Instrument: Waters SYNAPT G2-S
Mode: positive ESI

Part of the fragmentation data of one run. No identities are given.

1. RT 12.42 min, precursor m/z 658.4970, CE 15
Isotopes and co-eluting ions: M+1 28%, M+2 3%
mass/charge    abundance
227.1982       999
228.2024       325
227.1930       283
658.4949       81
641.4821       71
534.0480       59
575.1229       55
89.1064        52
646.4389       52
277.0468       44
616.6645       41
149.0891       39
350.6605       39
134.0838       36
491.6539       36
641.4675       33
208.0543       31
288.1028       31
273.2336       30
387.1457       30
432.9980       27
443.2373       26
569.0430       26
231.0267       25
313.1998       25
391.2791       25

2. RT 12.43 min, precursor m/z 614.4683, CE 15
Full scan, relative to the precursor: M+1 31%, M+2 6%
mass/charge    abundance
227.1985       999
228.1993       87
614.4770       77
133.0802       48
575.1192       39
67.0488        34
598.4364       31
228.2259       29
315.0026       29
358.0628       22
229.1997       21

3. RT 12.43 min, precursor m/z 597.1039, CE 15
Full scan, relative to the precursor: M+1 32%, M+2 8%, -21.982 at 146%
mass/charge    abundance
597.1043       999
227.1989       185
582.2617       67
71.0790        55
556.3413       55
462.1120       49
560.3948       48
228.1983       46
297.3404       44
316.9997       40
217.1077       38
476.0674       38
563.3376       36
575.7521       36
508.1483       33
453.9960       32
196.0940       31
249.1801       28
437.2435       28
483.5324       28
320.7865       26
365.1640       26
189.1111       24
586.3577       24
590.3967       22
433.6518       21
414.6858       20
422.2078       20
304.3586       18
339.3244       18

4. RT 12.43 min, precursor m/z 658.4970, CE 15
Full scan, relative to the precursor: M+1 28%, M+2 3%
mass/charge    abundance
227.1977       999
228.1998       116
658.5043       67
207.0487       59
235.2148       58
174.0976       52
89.0513        52
229.2129       51
658.4880       48
230.2145       46
641.4586       46
549.3490       45
115.0717       44
555.1895       42
70.0587        40
272.2302       40
643.5688       37
149.0675       33
337.1297       33
223.1443       32
285.1461       28
417.2088       28
353.0443       26
316.7460       26
227.8284       25
506.1630       25
271.2249       24
419.1038       23

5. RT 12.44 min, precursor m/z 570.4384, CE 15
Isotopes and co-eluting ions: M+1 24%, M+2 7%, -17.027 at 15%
mass/charge    abundance
227.1986       999
228.2019       182
229.2059       60
140.1313       28
570.4433       28
319.2840       27
365.9028       27
314.3887       26
352.3116       26
89.0514        24
346.2416       24
553.4197       23
95.0779        22
320.9854       21
395.7435       21
528.0629       21
534.3513       21

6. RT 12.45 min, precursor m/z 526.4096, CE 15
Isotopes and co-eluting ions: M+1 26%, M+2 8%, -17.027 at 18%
mass/charge    abundance
227.1983       999
228.2001       99
509.3801       48
384.7144       20

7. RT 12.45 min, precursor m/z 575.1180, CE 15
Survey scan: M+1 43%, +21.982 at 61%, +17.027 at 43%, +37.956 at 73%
mass/charge    abundance
575.1185       999
99.0399        122
231.0178       99
249.0303       96
366.2116       95
310.9902       64
481.0669       58
234.9528       41
218.0696       39
387.0243       39
187.0929       37
370.2228       37
396.2157       35
227.0736       34
233.1877       32
463.0476       32
225.0041       31
251.0696       31
555.0474       31
299.0488       30
499.0909       30
559.2831       30
419.1085       25
543.4730       25
295.0813       24
450.7289       24
151.1016       24
226.0751       23
413.2940       23
330.0357       22
410.7420       22
455.0045       22
512.2933       22
559.5228       21
468.7939       18
480.2673       18

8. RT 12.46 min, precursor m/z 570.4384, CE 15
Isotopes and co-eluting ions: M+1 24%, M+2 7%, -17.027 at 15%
mass/charge    abundance
227.1976       999
228.2018       131
570.4388       50
553.4050       43
225.8040       34
432.9843       24
229.2029       21

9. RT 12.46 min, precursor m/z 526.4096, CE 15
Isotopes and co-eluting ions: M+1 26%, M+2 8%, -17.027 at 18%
mass/charge    abundance
227.1985       999
228.2027       230
318.9055       40
510.3850       30
253.7812       24
330.0700       21

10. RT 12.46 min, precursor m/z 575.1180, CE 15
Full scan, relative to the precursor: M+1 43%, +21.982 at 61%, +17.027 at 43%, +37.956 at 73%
mass/charge    abundance
575.1177       999
153.0645       245
419.1153       241
482.0759       223
410.3352       176
481.0719       160
470.2490       136
481.0820       113
310.9877       112
420.1203       110
228.0961       107
375.9633       103
307.1617       97
491.8121       85
329.8249       83
295.9201       81
372.7757       79
436.3982       77
181.0601       69
77.0343        67
141.0608       61
155.0478       61
405.0354       59
464.7329       59
147.0480       57
307.0493       57
559.3038       57
226.0768       55
230.9867       55
249.0260       55
463.0665       55
81.0629        55
289.0495       51
379.2550       51
503.5169       49
499.0920       49

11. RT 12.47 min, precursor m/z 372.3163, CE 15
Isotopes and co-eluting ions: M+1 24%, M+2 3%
mass/charge    abundance
372.3176       999
85.0202        152
97.9525        152
314.0287       141
121.0070       122
81.0668        112
317.0869       98
132.9501       91
204.0827       87
211.8703       87
331.9999       87
268.0021       84
109.0950       82
256.0686       80
195.0200       75
329.2417       70
179.0209       67
83.0407        63
227.1988       61
200.1496       54
270.1031       54
327.2011       49
109.0909       49
136.0680       47
300.1490       47
335.1294       47
179.0282       45
283.2610       45
138.8729       42
205.0444       40
216.9168       37
341.0220       37
255.1737       35
341.8347       33

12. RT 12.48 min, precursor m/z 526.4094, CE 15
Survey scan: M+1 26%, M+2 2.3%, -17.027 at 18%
mass/charge    abundance
227.1995       999
228.2021       116
490.6729       67
511.9153       54
379.7437       51
228.1950       48
509.3901       46
85.0949        42
301.6806       40
253.0008       36
427.9075       35
372.2980       34
58.0085        33
410.4193       27
198.0518       26
225.2870       25
255.2255       24
121.1451       23
469.1860       23
352.1619       22
401.7158       22
508.9469       22
509.3801       22
269.1483       21
200.8616       20
373.2967       20

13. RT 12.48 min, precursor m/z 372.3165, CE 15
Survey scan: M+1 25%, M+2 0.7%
mass/charge    abundance
372.3210       999
85.0205        925
187.0890       586
299.2340       463
337.2252       378
358.7211       331
68.0401        316
171.0911       316
250.7454       308
339.2152       278
358.2253       270
95.0433        262
313.2372       262
333.1996       262
249.0527       247
337.2975       247
255.2348       224
179.0308       200
285.0590       200
85.0241        199
121.0095       185
199.9069       185
217.9644       177
267.9779       177
182.0582       170
195.0260       162
211.1978       162
282.7300       162
221.0317       154
232.8310       146
309.1499       123
68.0284        116
142.8644       116
145.0915       116
267.0690       116
228.9169       108

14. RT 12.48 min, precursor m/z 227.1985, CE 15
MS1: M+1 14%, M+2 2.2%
mass/charge    abundance
227.1994       999
161.0917       639
79.0486        408
120.0518       256
150.0744       248
216.7670       208
103.0214       152
118.0322       120
156.9865       120
100.9512       112

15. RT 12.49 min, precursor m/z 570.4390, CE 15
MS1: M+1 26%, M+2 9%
mass/charge    abundance
227.1985       999
228.2007       257
570.4431       118
413.3206       94
185.1507       79
414.3080       59
274.8561       58
492.1424       49
553.4047       49
109.0967       47
554.5333       47
57.0634        42
251.0801       39
500.3467       39
228.2080       33
383.2454       33
311.2986       32
207.1355       30
429.2721       29
96.0732        26
303.0573       25
352.6541       25
435.2110       25
230.2464       24
424.8597       24
529.1069       22
420.7655       21

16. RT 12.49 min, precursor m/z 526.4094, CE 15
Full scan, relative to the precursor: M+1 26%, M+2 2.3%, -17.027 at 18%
mass/charge    abundance
227.1981       999
228.2017       147
244.9059       73
331.1879       62
367.1887       52
109.0336       39
408.6855       38
89.0546        37
353.1263       27
225.1411       26
192.0130       25
179.1635       23
111.0743       22
269.1519       22
427.8356       22
132.0800       22
470.4042       22
487.1280       22
131.1618       21
161.0925       20
230.1404       20

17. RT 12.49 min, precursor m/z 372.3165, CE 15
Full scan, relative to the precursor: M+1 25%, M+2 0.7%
mass/charge    abundance
372.3187       999
255.2339       542
147.0745       379
368.8711       359
268.2674       318
85.0200        291
188.1048       183
155.0791       169
152.1014       135
195.0233       129
345.1566       122
316.9699       115
144.0945       115
156.0667       102
250.1937       95

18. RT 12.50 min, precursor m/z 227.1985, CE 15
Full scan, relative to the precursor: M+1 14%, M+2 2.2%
mass/charge    abundance
227.1992       999
109.0932       361
188.0908       319
147.1092       302
211.7679       302
95.0793        269
211.0722       269
100.9611       268
85.0938        252
142.0759       250
133.0439       235
130.1179       227
123.9639       210
127.9767       201
107.0547       160
99.9632        134
142.0710       102

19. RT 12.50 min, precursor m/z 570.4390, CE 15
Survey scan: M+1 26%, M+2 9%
mass/charge    abundance
227.1989       999
241.1627       78
228.2036       74
472.0880       67
228.1989       64
105.0626       50
151.0511       45
73.0607        39
224.9115       38
315.7962       38
319.9074       36
542.3705       35
379.2813       34
548.2709       34
313.1974       33
229.2082       31
515.2199       30
102.0391       27
117.0638       27
175.0331       27
385.9252       25
421.1625       25
416.1111       24
476.6873       24
488.1464       24
419.1137       23
226.2858       23
194.8324       22
215.1212       22
321.1539       21
371.7806       21

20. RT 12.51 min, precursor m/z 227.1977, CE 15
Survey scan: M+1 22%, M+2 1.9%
mass/charge    abundance
227.1981       999
98.9552        313
174.0983       288
105.0634       276
130.0688       264
105.0399       239
142.9502       215
157.0868       190
171.0597       184
144.0735       172
135.0603       159
131.0329       123
110.9564       116
211.0913       98
188.0869       92
210.0997       92

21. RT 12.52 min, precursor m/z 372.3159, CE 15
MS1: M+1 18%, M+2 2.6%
mass/charge    abundance
372.3144       999
85.0216        557
249.0625       301
230.1050       264
313.2404       237
333.9077       199
223.0809       194
267.8947       188
304.1382       183
242.0892       156
255.8835       156
278.9187       140
303.1448       140
283.0755       129
158.9909       124
329.1042       124
205.8620       113
253.9473       102
335.1618       102
336.3461       102
369.8794       102
179.0260       86
137.0028       81
290.9366       81

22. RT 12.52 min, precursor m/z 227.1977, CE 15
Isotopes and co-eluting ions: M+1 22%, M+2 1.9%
mass/charge    abundance
134.0936       999
174.0626       964
146.9950       770
174.0999       648
83.0538        596
160.9925       491
197.0392       491
186.0361       456
118.0450       386
143.0809       368
185.0556       368
166.0661       350
157.9714       280
182.0708       280
115.9554       263
172.0836       263
205.0142       263
215.1131       245

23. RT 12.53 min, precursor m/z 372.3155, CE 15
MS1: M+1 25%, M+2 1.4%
mass/charge    abundance
372.3107       999
85.0219        941
109.0697       519
312.3763       454
313.2413       435
326.2339       409
179.0269       363
202.2590       363
128.9855       325
268.2670       253
262.3041       214
252.7569       195
283.2632       195
217.0280       182
272.0470       182
365.6541       175
290.0712       156
122.0656       149
261.1161       149
334.1654       149
304.0931       143
118.9924       136
166.9715       130
255.2249       130
67.0452        123
131.0594       123
157.9821       123
228.0885       110
174.9020       97

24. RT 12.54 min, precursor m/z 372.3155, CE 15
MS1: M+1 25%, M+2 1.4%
mass/charge    abundance
372.3128       999
85.0211        619
320.1548       438
242.0668       430
234.8277       357
223.0252       343
333.1555       343
91.0461        284
329.1543       277
240.9603       262
299.1129       262
245.1391       233
86.1235        190
294.1104       190
341.2187       182
85.0263        169
128.1034       139
207.0370       139
250.8133       139
187.0959       131
226.0866       131
172.9876       117
132.0398       109
214.7959       102

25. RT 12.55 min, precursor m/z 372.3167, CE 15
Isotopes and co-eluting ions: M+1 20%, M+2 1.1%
mass/charge    abundance
372.3187       999
335.1324       255
283.2656       246
212.9552       243
320.2596       211
85.0219        205
204.1373       205
160.9798       148
129.0674       132
189.1269       122
316.2489       119
354.1706       119
123.0459       116
83.0769        101
145.9184       98
193.1889       95
227.7845       92
369.6568       92
268.9740       89
333.1817       89
129.0725       87
285.0290       83
244.2056       80
301.1388       80
288.0582       77
292.1173       77
180.9385       68
328.7584       68
169.0254       65
356.2299       65
239.0828       62
287.3610       62
135.0603       62
133.0818       59
100.0890       56
211.0198       53

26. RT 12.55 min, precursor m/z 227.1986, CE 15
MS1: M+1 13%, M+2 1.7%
mass/charge    abundance
188.0840       999
187.0063       922
67.0216        749
67.0466        653
171.0482       596
126.0975       577
158.0706       557
105.0402       538
146.0632       519
148.0809       500
83.0540        461
227.1956       423
84.0584        384
109.0686       384
174.1321       346
118.0340       327

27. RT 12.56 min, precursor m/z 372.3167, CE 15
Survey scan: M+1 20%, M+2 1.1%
mass/charge    abundance
372.3154       999
85.0219        772
255.2305       297
119.0768       292
204.1000       275
283.2632       227
221.0132       184
301.8829       167
338.3181       167
186.9014       140
348.2966       140
334.7534       130
137.0361       128
333.9098       124
268.2542       119
293.1772       113
288.0304       97
180.9525       97
312.8927       86
111.0401       81

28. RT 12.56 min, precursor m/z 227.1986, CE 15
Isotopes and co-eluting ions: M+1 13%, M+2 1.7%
mass/charge    abundance
227.1985       999
172.1673       554
149.1066       336
199.0934       336
150.0590       327
119.0516       245
96.0736        236
133.0939       218
79.0603        209
129.9524       200
159.0474       182
211.1421       164
107.0782       154
154.1306       154
186.0928       154
153.0653       145
148.0804       136
190.1307       136
110.0642       127
216.0919       127

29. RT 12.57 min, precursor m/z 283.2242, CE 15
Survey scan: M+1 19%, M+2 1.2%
mass/charge    abundance
144.0918       999
241.0647       952
174.8569       695
126.0569       514
212.2666       476
226.1561       411
77.9906        383
283.2229       373
185.0387       366
208.0285       364
185.0328       342
202.1068       327
229.0619       318
73.0014        308
212.0214       299
213.8856       299
107.0808       280
184.0322       280
229.1467       271
257.0630       261
147.0821       252
213.1626       252
171.0196       243
213.1253       243
245.2069       233
269.1512       233
106.0711       205
142.1034       205
167.8644       205
200.9672       205
149.9753       196
75.0393        193
174.8625       188
81.0624        187
139.0271       187
256.0540       187

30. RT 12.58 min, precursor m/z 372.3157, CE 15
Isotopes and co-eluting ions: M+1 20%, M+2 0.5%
mass/charge    abundance
372.3176       999
85.0207        317
121.0584       258
318.9834       258
216.8353       249
168.9108       177
240.0941       177
201.8572       131
123.0747       127
145.0984       118
345.9396       109
86.0266        86
214.9702       86
314.2465       82
266.9954       77

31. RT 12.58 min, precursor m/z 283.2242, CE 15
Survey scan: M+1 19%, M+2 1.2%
mass/charge    abundance
213.8888       999
97.9617        599
143.0680       533
116.0986       532
173.0269       453
195.1116       400
239.0179       400
65.0250        386
170.0919       373
271.2266       346
173.0753       344
165.0642       333
160.0579       320
200.9214       306
127.0714       293
142.0580       280
156.8596       280
119.0276       266
259.0638       266
195.0233       253
175.8583       240
214.0389       240
246.9458       240
253.0210       240
135.1397       213
91.0442        200
172.8615       200
143.9935       186

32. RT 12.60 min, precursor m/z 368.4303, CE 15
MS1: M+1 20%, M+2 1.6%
mass/charge    abundance
368.4307       999
147.1107       44
285.9116       35
150.9781       27
156.9707       25
350.8106       23
261.0658       23
283.8342       23
228.9734       22
191.1376       21
309.0992       21
70.8784        20
219.0681       20
268.0021       19
211.8018       18
91.0466        15
271.7341       15
227.2692       15
297.8707       15
85.0204        14
162.2030       14
185.1239       14
271.1300       14
71.0783        13
133.0936       12
165.8683       12
249.0006       12
305.8146       12
342.1805       12
342.0699       11
164.1949       11
144.0921       10
181.8713       10
192.8346       10
196.0241       10
284.1817       10

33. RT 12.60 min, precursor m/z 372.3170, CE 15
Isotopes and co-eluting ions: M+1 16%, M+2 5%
mass/charge    abundance
85.0215        999
372.3194       593
157.9866       407
121.0116       383
223.1474       343
283.2633       290
149.0884       250
187.2418       250
96.9174        250
295.0783       238
335.1800       215
145.0985       209
351.3830       209
144.0959       186
93.0639        168
214.1509       168
237.0954       163
329.2278       157
92.0651        156
290.0444       151
133.0535       151
224.7575       145
161.1060       110
171.0515       110
313.2356       110
323.1904       110
224.1058       105
266.9940       105
215.1937       99
227.1243       87

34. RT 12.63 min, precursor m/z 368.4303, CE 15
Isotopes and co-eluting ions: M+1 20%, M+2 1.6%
mass/charge    abundance
368.4307       999
125.0680       62
255.1421       58
144.0977       38
328.0836       37
219.2054       36
103.0486       33
214.8917       32
98.0543        30
113.0339       28
96.0286        28
227.0429       28
211.2025       27
272.0271       27
201.0360       26
143.0814       25
162.1287       24
323.2228       24
163.1016       23
202.1601       23
67.9511        22
191.8707       22
227.1277       22
239.0687       21
147.1090       20
230.1023       20
70.0581        20
155.9932       19
311.2003       19
72.0484        18
191.1409       18
313.1007       18
76.9976        16
129.9670       16
189.1640       16
323.1288       16

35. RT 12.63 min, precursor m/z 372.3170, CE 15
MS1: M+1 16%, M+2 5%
mass/charge    abundance
372.3156       999
85.0215        576
339.0811       361
313.2356       260
110.0894       248
133.0833       243
212.1151       226
224.0967       226
71.0790        203
118.0896       203
245.0456       198
166.1095       181
339.0295       181
256.8949       152
172.8923       147
282.3184       147
291.1532       147
331.2056       147
256.8307       130
243.1312       124
122.9678       119
301.2173       119
307.1540       119
254.8305       113
252.9614       107
316.2002       107
137.0835       102
250.0659       102
274.1323       102
272.1149       101
229.9992       96
221.0745       85
306.1193       85
151.0171       79
190.0088       79

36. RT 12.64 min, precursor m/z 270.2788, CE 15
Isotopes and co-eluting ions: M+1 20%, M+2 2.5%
mass/charge    abundance
158.1505       999
243.0656       598
239.0503       590
185.0328       472
255.0835       448
130.0268       409
145.0703       393
148.1174       370
240.0599       362
136.0782       353
151.0574       346
215.0283       346
212.0579       338
150.0959       330
214.0384       291
196.0318       268
147.0709       228
194.0659       228
255.1673       228
206.1068       220
120.0505       205
118.9357       197
91.0462        189
173.1279       189
229.0972       189
270.2791       189
170.8609       173
174.0688       173
241.0682       173
113.9677       165
171.0905       165
224.2227       165
237.1974       157
184.0267       150
193.0626       150
122.9646       142

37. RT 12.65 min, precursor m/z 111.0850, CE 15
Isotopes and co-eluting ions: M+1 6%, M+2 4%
mass/charge    abundance
84.9402        999
84.7847        861

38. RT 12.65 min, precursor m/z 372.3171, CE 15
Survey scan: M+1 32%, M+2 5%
mass/charge    abundance
372.3147       999
313.2323       606
187.0939       381
245.0903       358
283.2659       352
332.1216       352
246.1120       248
200.8017       214
179.0319       185
91.0466        179
213.0330       179
354.1789       173
190.0946       167
275.0811       156
333.7564       127
256.9347       121
129.0411       115
358.2233       115
290.8544       110
245.0587       104
316.2258       104
330.0811       92
277.1533       81

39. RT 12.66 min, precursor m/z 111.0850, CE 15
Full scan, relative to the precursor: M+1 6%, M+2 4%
mass/charge    abundance
111.0861       999
100.9501       797
81.0373        636
99.9423        466
98.9537        377

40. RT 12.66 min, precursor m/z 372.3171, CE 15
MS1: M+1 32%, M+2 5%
mass/charge    abundance
372.3194       999
85.0211        256
134.8811       242
151.0704       218
209.1125       180
248.9874       166
273.7722       166
123.0751       152
179.0274       152
145.1011       147
287.0669       142
313.2376       133
204.8250       128
263.0800       128
195.0237       100
270.8975       95
137.0872       94
145.9568       85
259.8403       85
102.9957       81
178.0667       76
245.0234       71
311.2966       71
347.1161       71
